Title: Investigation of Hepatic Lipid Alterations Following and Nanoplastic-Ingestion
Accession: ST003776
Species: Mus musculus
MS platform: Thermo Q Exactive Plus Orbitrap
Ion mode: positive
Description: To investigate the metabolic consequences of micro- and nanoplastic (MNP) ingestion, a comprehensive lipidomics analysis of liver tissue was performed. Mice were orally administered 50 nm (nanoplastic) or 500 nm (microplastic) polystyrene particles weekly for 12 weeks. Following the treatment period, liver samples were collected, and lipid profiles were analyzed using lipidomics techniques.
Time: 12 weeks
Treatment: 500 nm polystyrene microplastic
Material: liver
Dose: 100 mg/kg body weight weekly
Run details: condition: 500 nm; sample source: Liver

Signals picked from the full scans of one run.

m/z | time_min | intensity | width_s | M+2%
430.2536 | 11.03 | 1.2e4 | 6 | -
395.3879 | 11.04 | 4.5e4 | 5 | -
398.2026 | 11.04 | 3.9e4 | 4 | -
383.2062 | 11.04 | 3.8e4 | 6 | -
400.3782 | 11.04 | 3.7e4 | 3 | -
385.1643 | 11.04 | 3.6e4 | 3 | -
411.2637 | 11.04 | 3.3e4 | 3 | -
407.2145 | 11.04 | 3.2e4 | 3 | -
428.2121 | 11.04 | 2.8e4 | 4 | -
380.2423 | 11.04 | 1.4e4 | 567 | -
388.1273 | 11.04 | 2.0e5 | 574 | -
404.3003 | 11.04 | 3.5e4 | 5 | -
416.2850 | 11.04 | 3.0e4 | 4 | -
393.3720 | 11.04 | 1.2e4 | 3 | -
409.3308 | 11.04 | 1.2e4 | 5 | -
418.3158 | 11.06 | 3.9e4 | 8 | -
398.3261 | 11.06 | 2.7e4 | 7 | -
384.3470 | 11.06 | 1.0e4 | 567 | -
407.2788 | 11.08 | 4.0e4 | 8 | -
388.2229 | 11.08 | 3.9e4 | 569 | -
392.1035 | 11.08 | 3.8e4 | 5 | -
391.3561 | 11.08 | 1.3e4 | 7 | -
416.3728 | 11.09 | 4.3e4 | 10 | -
410.1863 | 11.09 | 3.6e4 | 5 | -
400.2696 | 11.09 | 2.6e4 | 5 | -
412.2704 | 11.09 | 8.9e3 | 4 | -
404.1593 | 11.10 | 2.5e4 | 7 | -
412.3051 | 11.10 | 1.4e4 | 3 | -
413.3255 | 11.10 | 1.3e4 | 5 | -
398.2563 | 11.11 | 3.7e4 | 5 | -
409.2712 | 11.11 | 2.2e4 | 7 | -
392.3000 | 11.11 | 2.0e4 | 4 | -
395.2784 | 11.11 | 1.3e4 | 8 | -
386.1808 | 11.11 | 1.1e4 | 4 | -
398.3624 | 11.11 | 1.0e4 | 4 | -
399.7476 | 11.11 | 4.1e4 | 7 | -
384.7720 | 11.11 | 3.9e4 | 3 | -
387.2561 | 11.11 | 3.1e4 | 5 | -
416.0355 | 11.12 | 2.3e4 | 3 | -
389.3044 | 11.12 | 1.2e4 | 3 | -
393.2268 | 11.12 | 1.1e4 | 8 | -
387.1975 | 11.12 | 1.1e4 | 7 | -
386.2898 | 11.13 | 2.8e4 | 9 | -
418.3519 | 11.13 | 2.6e4 | 2 | -
394.2937 | 11.13 | 2.2e4 | 3 | -
407.3879 | 11.13 | 2.2e4 | 3 | -
393.2902 | 11.14 | 3.9e4 | 3 | -
423.2742 | 11.14 | 3.4e4 | 3 | -
423.4192 | 11.14 | 2.4e4 | 2 | -
397.1234 | 11.14 | 2.3e4 | 9 | -
383.2470 | 11.14 | 2.2e4 | 4 | -
400.9843 | 11.14 | 1.4e4 | 5 | -
427.2690 | 11.14 | 1.3e4 | 4 | -
407.1827 | 11.14 | 9.8e3 | 5 | -
405.1519 | 11.15 | 5.9e4 | 4 | -
410.1863 | 11.15 | 5.5e4 | 3 | -
386.2616 | 11.15 | 4.3e4 | 3 | -
408.3089 | 11.15 | 4.1e4 | 4 | -
385.3462 | 11.15 | 3.6e4 | 6 | -
393.2974 | 11.15 | 3.5e4 | 5 | -
425.2527 | 11.15 | 3.2e4 | 4 | -
396.2588 | 11.15 | 3.0e4 | 4 | -
397.2944 | 11.15 | 2.9e4 | 573 | -
384.3105 | 11.15 | 2.5e4 | 3 | -
408.2587 | 11.15 | 2.4e4 | 3 | -
392.2143 | 11.15 | 1.9e4 | 5 | -
418.2281 | 11.15 | 1.8e4 | 5 | -
411.3464 | 11.15 | 1.4e4 | 5 | -
400.2541 | 11.16 | 8.9e4 | 3 | -
410.3261 | 11.16 | 3.7e4 | 9 | -
386.3625 | 11.16 | 3.6e4 | 3 | -
393.2094 | 11.16 | 3.1e4 | 4 | -
428.3365 | 11.16 | 3.0e4 | 3 | -
423.2138 | 11.16 | 2.6e4 | 5 | -
395.3515 | 11.16 | 1.4e4 | 5 | -
386.2171 | 11.16 | 1.3e4 | 5 | -
420.7708 | 11.16 | 1.3e4 | 4 | -
421.2219 | 11.16 | 1.2e4 | 5 | -
387.2889 | 11.18 | 3.4e4 | 4 | -
419.2680 | 11.18 | 2.2e4 | 9 | -
